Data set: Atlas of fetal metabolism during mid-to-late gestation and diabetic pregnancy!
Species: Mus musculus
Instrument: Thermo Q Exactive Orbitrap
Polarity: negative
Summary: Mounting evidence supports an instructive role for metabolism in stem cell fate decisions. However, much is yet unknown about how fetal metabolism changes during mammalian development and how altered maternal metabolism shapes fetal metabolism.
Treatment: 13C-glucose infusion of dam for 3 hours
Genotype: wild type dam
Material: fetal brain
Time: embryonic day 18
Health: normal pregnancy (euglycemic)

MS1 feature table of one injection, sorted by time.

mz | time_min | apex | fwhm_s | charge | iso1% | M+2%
143.0111 | 3.96 | 1.1e4 | 90 | - | - | -
216.0867 | 4.02 | 1.6e5 | 48 | 1 | 10 | -
89.0449 | 4.02 | 1.5e5 | 16 | - | - | -
165.9941 | 4.02 | 7.1e4 | 38 | - | - | -
166.0243 | 4.02 | 5.7e4 | 29 | - | - | -
88.9998 | 4.02 | 5.5e4 | 13 | - | - | -
164.1254 | 4.02 | 4.7e4 | 25 | - | - | -
164.0474 | 4.02 | 3.9e4 | 25 | - | - | -
142.0495 | 4.02 | 3.6e4 | 100 | - | - | -
462.1717 | 4.02 | 3.2e4 | 35 | - | - | -
351.1316 | 4.02 | 2.6e4 | 22 | - | - | -
301.1396 | 4.02 | 2.2e4 | 96 | - | - | -
392.1373 | 4.02 | 2.1e4 | 22 | - | - | -
139.0499 | 4.02 | 2.0e4 | 41 | - | - | -
250.0746 | 4.02 | 1.9e4 | 28 | - | - | -
181.1138 | 4.02 | 1.6e4 | 25 | - | - | -
166.0026 | 4.02 | 1.6e4 | 19 | - | - | -
408.1400 | 4.07 | 8.5e4 | 26 | - | - | -
147.0438 | 4.07 | 7.1e4 | 25 | - | - | -
89.0118 | 4.07 | 6.9e4 | 16 | - | - | -
248.0532 | 4.07 | 2.7e4 | 25 | - | - | -
182.9796 | 4.07 | 2.5e4 | 99 | - | - | -
118.0212 | 4.07 | 1.9e4 | 105 | - | - | -
166.0276 | 4.07 | 1.9e4 | 25 | - | - | -
275.9345 | 4.07 | 1.9e4 | 176 | - | - | -
182.9463 | 4.07 | 1.8e4 | 57 | - | - | -
328.1063 | 4.07 | 1.7e4 | 32 | - | - | -
260.0588 | 4.07 | 1.5e4 | 22 | - | - | -
178.0167 | 4.12 | 1.1e5 | 39 | - | - | -
296.0992 | 4.12 | 8.1e4 | 39 | - | - | -
92.0367 | 4.12 | 4.7e4 | 29 | - | - | -
425.1190 | 4.12 | 4.0e4 | 26 | - | - | -
164.0940 | 4.12 | 3.6e4 | 32 | - | - | -
265.0436 | 4.12 | 3.3e4 | 32 | - | - | -
165.9621 | 4.12 | 3.3e4 | 25 | - | - | -
166.0461 | 4.12 | 3.2e4 | 35 | - | - | -
340.0329 | 4.12 | 2.9e4 | 41 | - | - | -
148.0601 | 4.12 | 2.1e4 | 38 | - | - | -
94.9915 | 4.12 | 2.1e4 | 51 | - | - | -
165.0675 | 4.12 | 1.8e4 | 16 | - | - | -
100.0390 | 4.12 | 1.5e4 | 109 | - | - | -
118.9028 | 4.12 | 1.3e4 | 138 | - | - | -
310.0278 | 4.12 | 1.1e4 | 16 | - | - | -
92.0561 | 4.17 | 1.3e5 | 29 | - | - | -
243.0614 | 4.17 | 1.2e5 | 38 | 1 | 17 | -
89.0275 | 4.17 | 9.6e4 | 26 | - | - | -
350.1083 | 4.17 | 9.1e4 | 39 | 1 | 17 | -
412.1032 | 4.17 | 8.4e4 | 22 | - | - | -
90.0486 | 4.17 | 6.8e4 | 32 | - | - | -
404.1300 | 4.17 | 4.3e4 | 32 | - | - | -
410.1557 | 4.17 | 3.6e4 | 19 | - | - | -
244.1181 | 4.17 | 3.4e4 | 51 | - | - | -
163.0387 | 4.17 | 3.1e4 | 35 | - | - | -
470.0075 | 4.17 | 2.5e4 | 179 | - | - | -
267.0591 | 4.17 | 2.5e4 | 22 | - | - | -
279.0672 | 4.17 | 2.4e4 | 16 | - | - | -
96.9833 | 4.17 | 2.3e4 | 242 | - | - | -
162.0669 | 4.17 | 2.3e4 | 54 | - | - | -
411.1078 | 4.17 | 2.1e4 | 38 | - | - | -
353.1139 | 4.17 | 1.8e4 | 22 | - | - | -
198.0231 | 4.17 | 1.6e4 | 32 | - | - | -
312.0100 | 4.17 | 1.5e4 | 22 | - | - | -
124.0059 | 4.17 | 1.3e4 | 32 | - | - | -
182.9370 | 4.23 | 1.2e5 | 35 | - | - | -
258.9203 | 4.23 | 8.6e4 | 176 | - | - | -
328.0443 | 4.23 | 8.2e4 | 35 | - | - | -
189.0544 | 4.23 | 6.6e4 | 32 | - | - | -
94.0372 | 4.23 | 5.4e4 | 29 | - | - | -
224.0215 | 4.23 | 4.5e4 | 35 | - | - | -
239.0391 | 4.23 | 4.0e4 | 29 | - | - | -
355.0148 | 4.23 | 3.6e4 | 35 | - | - | -
199.0370 | 4.23 | 3.4e4 | 35 | - | - | -
115.0192 | 4.23 | 3.2e4 | 32 | - | - | -
166.0298 | 4.23 | 3.2e4 | 96 | - | - | -
166.1111 | 4.23 | 2.6e4 | 25 | - | - | -
150.0217 | 4.23 | 2.5e4 | 38 | - | - | -
194.9389 | 4.23 | 2.3e4 | 167 | - | - | -
156.9420 | 4.23 | 2.3e4 | 52 | - | - | -
95.0043 | 4.23 | 2.3e4 | 25 | - | - | -
103.0664 | 4.23 | 1.3e4 | 23 | - | - | -
338.0360 | 4.28 | 1.1e5 | 32 | - | - | -
92.0572 | 4.28 | 8.6e4 | 22 | - | - | -
183.0309 | 4.28 | 6.9e4 | 19 | - | - | -
174.0395 | 4.28 | 5.8e4 | 38 | - | - | -
161.0636 | 4.28 | 5.3e4 | 45 | - | - | -
433.0719 | 4.28 | 5.0e4 | 32 | - | - | -
110.0345 | 4.28 | 4.8e4 | 51 | - | - | -
94.0486 | 4.28 | 4.6e4 | 26 | - | - | -
99.0072 | 4.28 | 3.4e4 | 64 | - | - | -
192.9969 | 4.28 | 2.5e4 | 29 | - | - | -
375.1584 | 4.28 | 2.1e4 | 29 | - | - | -
172.0602 | 4.28 | 2.1e4 | 19 | - | - | -
454.1484 | 4.28 | 2.0e4 | 26 | - | - | -
335.9012 | 4.28 | 1.7e4 | 67 | - | - | -
305.0870 | 4.28 | 1.3e4 | 25 | - | - | -
422.0727 | 4.28 | 1.3e4 | 41 | - | - | -
89.0115 | 4.33 | 1.9e5 | 26 | - | - | -
92.0094 | 4.33 | 1.4e5 | 26 | - | - | -
223.0383 | 4.33 | 1.3e5 | 32 | - | - | -
92.0423 | 4.33 | 1.2e5 | 29 | - | - | -
217.0343 | 4.33 | 1.1e5 | 32 | - | - | -
270.9748 | 4.33 | 9.3e4 | 32 | - | - | -
90.0035 | 4.33 | 8.6e4 | 26 | - | - | -
115.0022 | 4.33 | 8.1e4 | 186 | - | - | -
111.0073 | 4.33 | 4.7e4 | 70 | - | - | -
182.9296 | 4.33 | 3.9e4 | 177 | - | - | -
279.0381 | 4.33 | 3.1e4 | 32 | - | - | -
435.0877 | 4.33 | 3.1e4 | 32 | - | - | -
291.9953 | 4.33 | 3.0e4 | 23 | - | - | -
334.0258 | 4.33 | 2.9e4 | 48 | - | - | -
362.9683 | 4.33 | 2.9e4 | 45 | - | - | -
366.9623 | 4.33 | 2.6e4 | 23 | - | - | -
269.9784 | 4.33 | 2.5e4 | 29 | - | - | -
233.0828 | 4.33 | 2.5e4 | 23 | - | - | -
201.0565 | 4.33 | 2.4e4 | 26 | - | - | -
278.0696 | 4.33 | 2.4e4 | 38 | - | - | -
230.1136 | 4.33 | 2.2e4 | 29 | - | - | -
211.0075 | 4.33 | 1.9e4 | 16 | - | - | -
137.9852 | 4.33 | 1.8e4 | 198 | - | - | -
259.9200 | 4.33 | 1.6e4 | 154 | - | - | -
223.0182 | 4.33 | 1.6e4 | 26 | - | - | -
166.0648 | 4.33 | 1.6e4 | 274 | - | - | -
182.9909 | 4.39 | 1.2e5 | 92 | - | - | -
221.0112 | 4.39 | 1.2e5 | 35 | - | - | -
226.0823 | 4.39 | 1.1e5 | 29 | 1 | 16 | -
182.9713 | 4.39 | 8.8e4 | 316 | - | - | -
306.0570 | 4.39 | 7.5e4 | 54 | - | - | -
157.0117 | 4.39 | 5.0e4 | 26 | - | - | -
130.0804 | 4.39 | 4.1e4 | 19 | - | - | -
308.0725 | 4.39 | 2.9e4 | 48 | - | - | -
193.0611 | 4.39 | 2.7e4 | 29 | - | - | -
346.1181 | 4.39 | 2.6e4 | 23 | - | - | -
320.0911 | 4.39 | 2.5e4 | 35 | - | - | -
257.9239 | 4.39 | 2.5e4 | 255 | - | - | -
134.9717 | 4.39 | 2.2e4 | 179 | - | - | -
288.0574 | 4.39 | 2.2e4 | 167 | - | - | -
92.0386 | 4.39 | 1.9e4 | 23 | - | - | -
103.0501 | 4.39 | 1.7e4 | 19 | - | - | -
173.0807 | 4.39 | 1.4e4 | 95 | - | - | -
304.0517 | 4.44 | 1.3e5 | 26 | - | - | -
89.0287 | 4.44 | 1.2e5 | 35 | - | - | -
130.1016 | 4.44 | 8.7e4 | 32 | - | - | -
154.9459 | 4.44 | 6.7e4 | 32 | - | - | -
343.0623 | 4.44 | 5.6e4 | 55 | - | - | -
173.9563 | 4.44 | 5.4e4 | 32 | - | - | -
145.0127 | 4.44 | 5.2e4 | 35 | - | - | -
374.1560 | 4.44 | 4.9e4 | 16 | - | - | -
287.9890 | 4.44 | 4.8e4 | 29 | - | - | -
90.0292 | 4.44 | 3.8e4 | 23 | - | - | -
184.9856 | 4.44 | 3.5e4 | 48 | - | - | -
94.9893 | 4.44 | 3.0e4 | 89 | - | - | -
208.9336 | 4.44 | 2.9e4 | 32 | - | - | -
253.0376 | 4.44 | 2.3e4 | 16 | - | - | -
149.0546 | 4.44 | 2.3e4 | 26 | - | - | -
375.0217 | 4.44 | 2.3e4 | 19 | - | - | -
160.9481 | 4.44 | 2.2e4 | 270 | - | - | -
310.1289 | 4.44 | 2.1e4 | 139 | - | - | -
413.1666 | 4.44 | 1.9e4 | 26 | - | - | -
185.0443 | 4.44 | 1.9e4 | 48 | - | - | -
130.0767 | 4.44 | 1.8e4 | 29 | - | - | -
164.0339 | 4.44 | 1.8e4 | 55 | - | - | -
173.0918 | 4.44 | 1.7e4 | 19 | - | - | -
78.9940 | 4.44 | 1.3e4 | 16 | - | - | -
207.0763 | 4.50 | 1.1e5 | 26 | - | - | -
396.0706 | 4.50 | 9.8e4 | 16 | - | - | -
130.0686 | 4.50 | 9.5e4 | 13 | - | - | -
324.1654 | 4.50 | 5.5e4 | 23 | - | - | -
242.1026 | 4.50 | 4.2e4 | 70 | - | - | -
398.0865 | 4.50 | 3.7e4 | 13 | - | - | -
235.0385 | 4.50 | 3.0e4 | 23 | - | - | -
231.0978 | 4.50 | 2.6e4 | 35 | - | - | -
371.1118 | 4.50 | 1.9e4 | 19 | - | - | -
283.1633 | 4.50 | 1.8e4 | 16 | - | - | -
130.0948 | 4.50 | 1.7e4 | 26 | - | - | -
393.0708 | 4.50 | 1.7e4 | 32 | - | - | -
341.1741 | 4.50 | 1.7e4 | 16 | - | - | -
226.0741 | 4.50 | 1.7e4 | 19 | - | - | -
214.0692 | 4.50 | 1.5e4 | 19 | - | - | -
184.0715 | 4.50 | 1.1e4 | 26 | - | - | -
325.9665 | 4.55 | 1.4e5 | 23 | - | - | -
270.1012 | 4.55 | 6.4e4 | 32 | - | - | -
152.0212 | 4.55 | 5.1e4 | 32 | - | - | -
342.0126 | 4.55 | 4.5e4 | 29 | - | - | -
173.9829 | 4.55 | 4.2e4 | 29 | - | - | -
197.0210 | 4.55 | 3.6e4 | 26 | - | - | -
151.9501 | 4.55 | 3.3e4 | 29 | - | - | -
372.1039 | 4.55 | 3.1e4 | 16 | - | - | -
222.0147 | 4.55 | 2.4e4 | 29 | - | - | -
174.0760 | 4.55 | 2.3e4 | 80 | - | - | -
403.9434 | 4.55 | 2.3e4 | 23 | - | - | -
391.0472 | 4.55 | 2.2e4 | 23 | - | - | -
298.9889 | 4.55 | 1.9e4 | 23 | - | - | -
233.1021 | 4.55 | 1.5e4 | 52 | - | - | -
142.0859 | 4.55 | 1.3e4 | 26 | - | - | -
169.0163 | 4.60 | 1.7e5 | 26 | - | - | -
160.0965 | 4.60 | 1.3e5 | 32 | - | - | -
202.1074 | 4.60 | 1.1e5 | 39 | - | - | -
264.1082 | 4.60 | 8.6e4 | 32 | - | - | -
89.0356 | 4.60 | 8.5e4 | 29 | - | - | -
130.0910 | 4.60 | 5.3e4 | 39 | - | - | -
348.0902 | 4.60 | 5.0e4 | 36 | - | - | -
196.0716 | 4.60 | 4.7e4 | 29 | - | - | -
130.0899 | 4.60 | 4.5e4 | 32 | - | - | -
153.0004 | 4.60 | 2.3e4 | 23 | - | - | -
130.0924 | 4.60 | 2.2e4 | 22 | - | - | -
370.0915 | 4.60 | 2.0e4 | 16 | - | - | -
286.0901 | 4.60 | 1.8e4 | 32 | - | - | -
151.0386 | 4.60 | 1.7e4 | 29 | - | - | -
220.0919 | 4.66 | 1.3e5 | 35 | 1 | 22 | -
131.0439 | 4.66 | 9.4e4 | 32 | - | - | -
130.1250 | 4.66 | 8.6e4 | 36 | - | - | -
158.1172 | 4.66 | 8.4e4 | 36 | - | - | -
159.0761 | 4.66 | 3.7e4 | 19 | - | - | -
131.0829 | 4.66 | 3.0e4 | 36 | - | - | -
363.0889 | 4.66 | 2.9e4 | 19 | - | - | -
95.0035 | 4.66 | 2.9e4 | 93 | - | - | -
386.1196 | 4.66 | 2.6e4 | 26 | - | - | -
142.9947 | 4.66 | 2.0e4 | 39 | - | - | -
240.1427 | 4.66 | 1.7e4 | 233 | - | - | -
184.0967 | 4.66 | 1.6e4 | 22 | - | - | -
129.9988 | 4.66 | 1.5e4 | 80 | - | - | -
226.9531 | 4.66 | 1.4e4 | 67 | - | - | -
144.9741 | 4.71 | 6.3e4 | 96 | - | - | -
130.0818 | 4.71 | 4.2e4 | 32 | - | - | -
150.0158 | 4.71 | 4.1e4 | 32 | - | - | -
267.0826 | 4.71 | 3.6e4 | 26 | - | - | -
128.0725 | 4.71 | 3.3e4 | 22 | - | - | -
151.9527 | 4.71 | 3.3e4 | 22 | - | - | -
339.1219 | 4.71 | 3.2e4 | 32 | - | - | -
127.9955 | 4.71 | 2.7e4 | 29 | - | - | -
300.1192 | 4.71 | 2.0e4 | 19 | - | - | -
128.0290 | 4.71 | 1.9e4 | 26 | - | - | -
176.0552 | 4.77 | 8.5e4 | 32 | 1 | 18 | -
130.0701 | 4.77 | 8.0e4 | 29 | - | - | -
411.1260 | 4.77 | 5.1e4 | 35 | - | - | -
280.0777 | 4.77 | 4.4e4 | 19 | - | - | -
146.9646 | 4.77 | 4.1e4 | 16 | - | - | -
182.0482 | 4.77 | 4.0e4 | 26 | - | - | -
273.0757 | 4.77 | 2.9e4 | 19 | - | - | -
308.0802 | 4.77 | 2.9e4 | 35 | - | - | -
444.1976 | 4.77 | 2.3e4 | 22 | - | - | -
128.0388 | 4.77 | 2.0e4 | 22 | - | - | -
185.0918 | 4.77 | 1.8e4 | 55 | - | - | -
172.0967 | 4.77 | 1.2e4 | 19 | - | - | -
235.9527 | 4.82 | 1.8e5 | 29 | - | - | -
236.0039 | 4.82 | 9.8e4 | 38 | - | - | -
281.0982 | 4.82 | 8.5e4 | 22 | - | - | -
280.0852 | 4.82 | 5.6e4 | 32 | - | - | -
128.0187 | 4.82 | 3.2e4 | 29 | - | - | -
313.9301 | 4.82 | 3.1e4 | 29 | - | - | -
283.1325 | 4.82 | 2.7e4 | 22 | - | - | -
132.0473 | 4.82 | 2.5e4 | 26 | - | - | -
233.0204 | 4.82 | 2.3e4 | 16 | - | - | -
236.9523 | 4.82 | 2.3e4 | 22 | - | - | -
157.0152 | 4.82 | 2.1e4 | 19 | - | - | -
325.1131 | 4.82 | 1.7e4 | 26 | - | - | -
94.9760 | 4.82 | 1.5e4 | 22 | - | - | -
179.0654 | 4.82 | 1.4e4 | 16 | - | - | -
143.0111 | 4.82 | 1.0e4 | 16 | - | - | -
156.0118 | 4.87 | 6.3e4 | 29 | - | - | -
130.1029 | 4.87 | 5.9e4 | 26 | - | - | -
189.0869 | 4.87 | 5.7e4 | 26 | - | - | -
250.0672 | 4.87 | 4.2e4 | 19 | - | - | -
244.0308 | 4.87 | 3.9e4 | 19 | - | - | -
342.1218 | 4.87 | 3.1e4 | 13 | - | - | -
128.0506 | 4.87 | 2.9e4 | 19 | - | - | -
359.1308 | 4.87 | 2.6e4 | 16 | - | - | -
296.0727 | 4.87 | 2.4e4 | 16 | - | - | -
253.0307 | 4.87 | 2.4e4 | 32 | - | - | -
266.0888 | 4.87 | 2.1e4 | 29 | - | - | -
447.2081 | 4.87 | 2.0e4 | 29 | - | - | -
139.0499 | 4.87 | 1.9e4 | 19 | - | - | -
150.0381 | 4.93 | 1.5e5 | 22 | - | - | -
253.0492 | 4.93 | 1.3e5 | 29 | 1 | 12 | -
188.0351 | 4.93 | 8.0e4 | 22 | - | - | -
337.0862 | 4.93 | 6.0e4 | 32 | - | - | -
319.0759 | 4.93 | 4.8e4 | 19 | - | - | -
148.0239 | 4.93 | 4.5e4 | 10 | - | - | -
148.0900 | 4.93 | 3.9e4 | 16 | - | - | -
147.9945 | 4.93 | 3.5e4 | 25 | - | - | -
127.0499 | 4.93 | 3.5e4 | 26 | - | - | -
324.0042 | 4.93 | 3.3e4 | 16 | - | - | -
361.0367 | 4.93 | 3.3e4 | 22 | - | - | -
323.0073 | 4.93 | 3.2e4 | 16 | - | - | -
232.0251 | 4.93 | 3.1e4 | 19 | - | - | -
148.0363 | 4.93 | 2.8e4 | 16 | - | - | -
100.0390 | 4.93 | 2.8e4 | 41 | - | - | -
317.0997 | 4.93 | 2.1e4 | 22 | - | - | -
287.1242 | 4.93 | 1.7e4 | 29 | - | - | -
388.1352 | 4.93 | 1.7e4 | 19 | - | - | -
209.0403 | 4.93 | 1.5e4 | 16 | - | - | -
277.9307 | 4.93 | 1.3e4 | 22 | - | - | -
126.0182 | 4.98 | 1.8e5 | 22 | - | - | -
116.0338 | 4.98 | 1.3e5 | 58 | - | - | -
74.0233 | 4.98 | 7.6e4 | 25 | - | - | -
317.9944 | 4.98 | 4.9e4 | 22 | - | - | -
146.0908 | 4.98 | 4.3e4 | 19 | - | - | -
184.9880 | 4.98 | 4.1e4 | 90 | - | - | -
104.0339 | 4.98 | 2.9e4 | 25 | - | - | -
182.0115 | 4.98 | 2.6e4 | 19 | - | - | -
168.0401 | 4.98 | 2.2e4 | 16 | - | - | -
289.0548 | 4.98 | 2.2e4 | 29 | - | - | -
317.0779 | 4.98 | 1.9e4 | 29 | - | - | -
234.0973 | 4.98 | 1.8e4 | 29 | - | - | -
166.0457 | 4.98 | 1.7e4 | 32 | - | - | -
478.1596 | 4.98 | 1.7e4 | 13 | - | - | -
322.0592 | 4.98 | 1.5e4 | 16 | - | - | -
145.0605 | 4.98 | 1.5e4 | 16 | - | - | -
195.0433 | 5.03 | 1.9e5 | 22 | 1 | 13 | -
320.0101 | 5.03 | 1.7e5 | 19 | 1 | 11 | -
320.1606 | 5.03 | 7.4e4 | 19 | - | - | -
374.1143 | 5.03 | 2.8e4 | 16 | - | - | -
436.1512 | 5.03 | 2.7e4 | 19 | - | - | -
168.0265 | 5.03 | 2.6e4 | 22 | - | - | -
392.1252 | 5.03 | 2.5e4 | 13 | - | - | -
198.0536 | 5.03 | 2.5e4 | 19 | - | - | -
82.0284 | 5.03 | 1.9e4 | 25 | - | - | -
293.0984 | 5.03 | 1.9e4 | 13 | - | - | -
357.1328 | 5.03 | 1.8e4 | 19 | - | - | -
335.9012 | 5.03 | 1.6e4 | 16 | - | - | -
80.0103 | 5.03 | 1.2e4 | 35 | - | - | -
414.1694 | 5.09 | 1.5e5 | 19 | 1 | 20 | -
182.9351 | 5.09 | 1.2e5 | 16 | - | - | -
192.0322 | 5.09 | 7.2e4 | 51 | - | - | -
210.0430 | 5.09 | 6.8e4 | 28 | - | - | -
429.1527 | 5.09 | 4.8e4 | 16 | - | - | -
265.0564 | 5.09 | 4.8e4 | 22 | 1 | 31 | -
377.0467 | 5.09 | 4.3e4 | 16 | - | - | -
148.0223 | 5.09 | 3.1e4 | 22 | - | - | -
241.0376 | 5.09 | 3.0e4 | 22 | - | - | -
176.0010 | 5.09 | 2.9e4 | 22 | - | - | -
209.0229 | 5.09 | 2.2e4 | 25 | - | - | -
148.0604 | 5.09 | 2.2e4 | 22 | - | - | -
118.9028 | 5.09 | 1.2e4 | 32 | - | - | -
114.9349 | 5.09 | 1.2e4 | 19 | - | - | -
338.0722 | 5.14 | 1.1e5 | 16 | - | - | -
182.8983 | 5.14 | 1.0e5 | 51 | - | - | -
320.0615 | 5.14 | 4.5e4 | 19 | - | - | -
145.9977 | 5.14 | 4.3e4 | 22 | - | - | -
184.8929 | 5.14 | 3.8e4 | 254 | - | - | -
184.9336 | 5.14 | 3.8e4 | 45 | - | - | -
154.0495 | 5.14 | 3.4e4 | 25 | - | - | -
94.9691 | 5.14 | 3.1e4 | 86 | - | - | -
203.0503 | 5.14 | 2.9e4 | 22 | - | - | -
165.9964 | 5.14 | 2.7e4 | 126 | - | - | -
203.0051 | 5.14 | 2.6e4 | 16 | - | - | -
336.0566 | 5.14 | 2.4e4 | 16 | - | - | -
350.1085 | 5.14 | 2.3e4 | 28 | - | - | -
116.0491 | 5.14 | 2.2e4 | 19 | - | - | -
299.9552 | 5.14 | 2.0e4 | 19 | - | - | -
136.0390 | 5.19 | 1.5e5 | 28 | - | - | -
99.0072 | 5.19 | 6.2e4 | 48 | - | - | -
376.9329 | 5.19 | 5.1e4 | 16 | - | - | -
126.9035 | 5.19 | 4.2e4 | 19 | - | - | -
336.0775 | 5.19 | 4.1e4 | 22 | - | - | -
125.9895 | 5.19 | 3.6e4 | 19 | - | - | -
300.9523 | 5.19 | 2.7e4 | 16 | - | - | -
137.0261 | 5.19 | 2.5e4 | 283 | - | - | -
387.1167 | 5.19 | 2.4e4 | 12 | - | - | -
329.0652 | 5.19 | 2.4e4 | 12 | - | - | -
316.0333 | 5.19 | 2.1e4 | 12 | - | - | -
146.9720 | 5.19 | 1.9e4 | 16 | - | - | -
203.1149 | 5.19 | 1.8e4 | 12 | - | - | -
185.1536 | 5.19 | 1.4e4 | 66 | - | - | -
137.0342 | 5.24 | 1.1e5 | 28 | - | - | -
264.0872 | 5.24 | 6.9e4 | 28 | - | - | -
155.0448 | 5.24 | 6.6e4 | 31 | - | - | -
347.0171 | 5.24 | 5.7e4 | 22 | - | - | -
315.0382 | 5.24 | 5.3e4 | 16 | - | - | -
125.0265 | 5.24 | 4.7e4 | 22 | - | - | -
125.0060 | 5.24 | 4.6e4 | 19 | - | - | -
299.0071 | 5.24 | 4.2e4 | 19 | - | - | -
346.0805 | 5.24 | 3.4e4 | 19 | - | - | -
403.1110 | 5.24 | 3.4e4 | 19 | - | - | -
346.0899 | 5.24 | 3.2e4 | 16 | - | - | -
348.0960 | 5.24 | 3.0e4 | 22 | - | - | -
166.0772 | 5.24 | 3.0e4 | 28 | - | - | -
467.1174 | 5.24 | 1.9e4 | 16 | - | - | -
447.0901 | 5.24 | 1.9e4 | 12 | - | - | -
180.0323 | 5.24 | 1.9e4 | 16 | - | - | -
185.0207 | 5.24 | 1.9e4 | 22 | - | - | -
457.1550 | 5.24 | 1.8e4 | 19 | - | - | -
182.9991 | 5.24 | 1.7e4 | 35 | - | - | -
186.9645 | 5.24 | 1.5e4 | 31 | - | - | -
199.0073 | 5.29 | 1.6e5 | 28 | - | - | -
325.0351 | 5.29 | 1.5e5 | 19 | - | - | -
380.9877 | 5.29 | 1.1e5 | 34 | - | - | -
450.9789 | 5.29 | 8.3e4 | 31 | 1 | 15 | -
422.1424 | 5.29 | 7.0e4 | 22 | - | - | -
259.1294 | 5.29 | 5.7e4 | 44 | - | - | -
121.0492 | 5.29 | 5.4e4 | 25 | - | - | -
379.0145 | 5.29 | 4.6e4 | 38 | - | - | -
199.0771 | 5.29 | 4.3e4 | 22 | - | - | -
337.0796 | 5.29 | 3.7e4 | 19 | - | - | -
379.9914 | 5.29 | 3.3e4 | 34 | - | - | -
430.1470 | 5.29 | 3.1e4 | 16 | - | - | -
344.0742 | 5.29 | 2.9e4 | 12 | - | - | -
404.1662 | 5.29 | 2.7e4 | 47 | - | - | -
381.0664 | 5.29 | 2.6e4 | 28 | - | - | -
324.9925 | 5.29 | 2.3e4 | 28 | - | - | -
